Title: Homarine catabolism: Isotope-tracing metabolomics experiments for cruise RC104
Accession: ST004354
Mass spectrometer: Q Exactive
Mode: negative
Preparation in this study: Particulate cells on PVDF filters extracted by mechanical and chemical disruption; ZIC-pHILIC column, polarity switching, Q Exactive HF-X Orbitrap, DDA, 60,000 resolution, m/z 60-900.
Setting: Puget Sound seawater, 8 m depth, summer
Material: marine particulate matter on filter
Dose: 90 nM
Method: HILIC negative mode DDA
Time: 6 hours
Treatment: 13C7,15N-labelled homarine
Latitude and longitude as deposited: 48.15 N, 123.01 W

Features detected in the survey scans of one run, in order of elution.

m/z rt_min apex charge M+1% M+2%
203.0132 1.51 2.3e4 - - -
401.0876 1.51 2.2e4 - - -
139.0166 1.51 1.9e4 - - -
289.1810 1.53 7.2e4 1 29 -
329.1276 1.53 6.2e4 - - -
291.1967 1.53 5.9e4 1 17 -
61.0168 1.53 5.7e4 - - -
302.0237 1.53 4.7e4 - - -
261.1496 1.53 3.1e4 - - -
249.1495 1.53 3.1e4 - - -
207.0660 1.53 2.1e4 - - -
135.0553 1.53 1.6e4 - - -
269.2123 1.55 4.7e4 - - -
307.1916 1.55 4.5e4 - - -
267.1966 1.55 4.5e4 1 24 -
331.1916 1.55 4.4e4 - - -
347.1864 1.55 3.9e4 - - -
179.0706 1.55 2.4e4 - - -
118.9914 1.55 2.4e4 - - -
247.1338 1.55 2.0e4 - - -
119.0103 1.55 1.9e4 - - -
127.8963 1.55 1.6e4 - - -
94.9918 1.55 1.5e4 - - -
197.1540 1.55 1.5e4 - - -
162.9815 1.58 5.2e4 - - -
211.2806 1.58 4.5e4 - - -
311.1865 1.58 1.9e4 - - -
315.1603 1.58 1.8e4 - - -
337.3306 1.58 1.7e4 - - -
309.2071 1.58 1.6e4 - - -
135.0302 1.58 1.2e4 - - -
263.1652 1.60 1.1e5 1 19 -
305.1758 1.60 4.7e4 - - -
61.0186 1.60 3.7e4 - - -
283.1914 1.60 2.8e4 - - -
185.1541 1.60 2.7e4 - - -
253.1444 1.60 2.0e4 - - -
235.1337 1.60 1.6e4 - - -
165.0399 1.62 2.9e4 - - -
265.1809 1.62 2.8e4 - - -
288.9975 1.62 2.4e4 - - -
345.1707 1.62 2.4e4 - - -
323.2227 1.62 1.8e4 - - -
303.1601 1.62 1.7e4 - - -
335.1499 1.62 1.6e4 - - -
315.1239 1.62 1.5e4 - - -
211.9114 1.62 1.5e4 - - -
225.1127 1.65 3.5e4 - - -
66.0085 1.65 2.5e4 - - -
329.1758 1.65 2.2e4 - - -
331.1552 1.65 2.1e4 - - -
281.1759 1.65 1.9e4 - - -
307.1550 1.65 1.8e4 - - -
361.1657 1.65 1.6e4 - - -
317.0428 1.65 1.6e4 - - -
269.0702 1.65 1.4e4 - - -
274.0483 1.65 1.4e4 - - -
119.0239 1.65 1.3e4 - - -
335.1864 1.65 1.3e4 - - -
349.2020 1.67 6.7e4 1 24 -
279.1602 1.67 4.8e4 - - -
206.0778 1.67 2.6e4 - - -
129.0147 1.67 2.3e4 - - -
319.1550 1.67 2.2e4 - - -
294.1792 1.67 2.1e4 - - -
299.1864 1.67 1.8e4 - - -
343.1552 1.67 1.6e4 - - -
317.1393 1.67 1.5e4 - - -
165.0913 1.69 5.1e4 - - -
173.0048 1.69 3.4e4 - - -
90.0085 1.69 2.0e4 - - -
221.1179 1.69 1.9e4 - - -
333.1708 1.69 1.8e4 - - -
329.1394 1.69 1.7e4 - - -
265.1445 1.69 1.6e4 - - -
337.1657 1.69 1.5e4 - - -
173.1175 1.72 3.9e4 - - -
199.0971 1.72 3.7e4 - - -
177.0914 1.72 3.2e4 - - -
221.0816 1.72 1.9e4 - - -
459.1876 1.72 1.8e4 - - -
365.1968 1.74 3.4e4 - - -
147.0837 1.74 3.1e4 - - -
199.1334 1.74 2.2e4 - - -
293.1395 1.74 1.8e4 - - -
191.1073 1.74 1.5e4 - - -
207.1022 1.76 4.5e4 - - -
363.1815 1.76 2.4e4 - - -
165.0549 1.76 1.8e4 - - -
265.1081 1.76 1.5e4 - - -
405.1763 1.76 1.4e4 - - -
417.1765 1.76 1.3e4 - - -
179.0342 1.78 6.0e4 - - -
173.0223 1.78 5.3e4 - - -
271.0859 1.78 4.5e4 - - -
313.1446 1.78 3.4e4 - - -
153.0912 1.78 3.0e4 - - -
321.1708 1.78 2.5e4 - - -
349.1656 1.78 1.7e4 - - -
114.9338 1.78 1.4e4 - - -
359.1502 1.78 1.2e4 - - -
158.9555 1.78 1.2e4 - - -
351.2177 1.80 6.5e4 - - -
85.9984 1.80 2.9e4 - - -
195.1022 1.80 2.5e4 - - -
289.1293 1.80 1.9e4 - - -
379.1762 1.80 1.6e4 - - -
283.1187 1.80 1.4e4 - - -
505.2292 1.80 1.4e4 - - -
375.1660 1.83 2.3e4 - - -
98.9656 1.83 2.1e4 - - -
145.0510 1.85 7.6e4 - - -
212.0172 1.85 4.1e4 - - -
61.0361 1.85 4.0e4 - - -
223.1337 1.85 2.8e4 - - -
139.1118 1.85 1.7e4 - - -
61.0037 1.85 1.3e4 - - -
326.2450 1.87 1.3e4 - - -
187.1333 1.87 1.3e4 - - -
303.1238 1.87 1.3e4 - - -
151.0755 1.87 1.3e4 - - -
212.3616 1.87 1.2e4 - - -
211.2805 1.89 6.1e4 - - -
159.0066 1.89 5.5e4 - - -
197.0812 1.89 5.3e4 - - -
61.0169 1.89 4.6e4 - - -
207.0294 1.89 2.6e4 - - -
203.0144 1.89 1.9e4 - - -
141.0911 1.89 1.8e4 - - -
163.0756 1.89 1.7e4 - - -
212.2371 1.89 1.6e4 - - -
263.1288 1.89 1.4e4 - - -
211.7866 1.89 1.3e4 - - -
261.1134 1.89 1.2e4 - - -
141.0004 1.91 9.2e4 1 10 -
185.1177 1.91 2.7e4 - - -
159.0255 1.91 2.6e4 - - -
117.0909 1.91 2.5e4 - - -
144.1101 1.91 2.4e4 - - -
165.0185 1.91 2.4e4 - - -
157.0097 1.91 2.4e4 - - -
295.1550 1.91 2.0e4 - - -
193.0138 1.91 1.8e4 - - -
317.1756 1.91 1.6e4 - - -
239.0922 1.91 1.6e4 - - -
347.1499 1.91 1.5e4 - - -
117.0545 1.91 1.4e4 - - -
181.0100 1.91 1.3e4 - - -
323.1863 1.94 2.1e4 - - -
352.2212 1.94 1.9e4 - - -
212.1230 1.94 1.9e4 - - -
94.0286 1.94 1.8e4 - - -
135.0441 1.94 1.7e4 - - -
277.1081 1.94 1.4e4 - - -
291.1602 1.94 1.4e4 - - -
419.2076 1.94 1.4e4 - - -
250.0366 1.94 1.3e4 - - -
61.1149 1.96 1.0e5 - - -
208.0148 1.96 7.9e4 - - -
212.8730 1.96 6.1e4 - - -
139.0754 1.96 2.0e4 - - -
125.0961 1.96 1.3e4 - - -
109.0759 1.96 1.2e4 - - -
108.0192 1.98 2.9e4 - - -
225.0071 1.98 2.2e4 - - -
84.0272 1.98 2.0e4 - - -
281.1394 1.98 1.8e4 - - -
209.1178 1.98 1.7e4 - - -
111.0439 1.98 1.4e4 - - -
187.0227 1.98 1.3e4 - - -
127.8963 1.98 1.3e4 - - -
99.9246 2.01 2.5e4 - - -
243.1711 2.01 1.7e4 - - -
110.0429 2.01 1.7e4 - - -
113.0345 2.01 1.5e4 - - -
127.0502 2.01 1.4e4 - - -
251.0923 2.01 1.4e4 - - -
61.0087 2.01 1.4e4 - - -
123.0189 2.01 1.2e4 - - -
112.9844 2.03 4.5e4 - - -
137.0598 2.03 2.5e4 - - -
117.9275 2.03 2.4e4 - - -
61.0141 2.03 2.2e4 - - -
241.1078 2.03 2.0e4 - - -
222.9144 2.03 1.5e4 - - -
289.1446 2.03 1.4e4 - - -
242.1760 2.05 8.0e4 - - -
183.0114 2.05 5.6e4 - - -
181.0863 2.05 2.4e4 - - -
186.0304 2.05 1.9e4 - - -
201.1491 2.05 1.7e4 - - -
159.0838 2.07 2.5e4 - - -
104.0242 2.07 1.7e4 - - -
114.9329 2.07 1.3e4 - - -
227.0922 2.09 8.1e4 1 18 -
121.0284 2.09 5.0e4 - - -
145.0860 2.09 3.5e4 - - -
247.0044 2.09 1.3e4 - - -
211.0666 2.09 1.3e4 - - -
145.0509 2.12 1.1e5 - - -
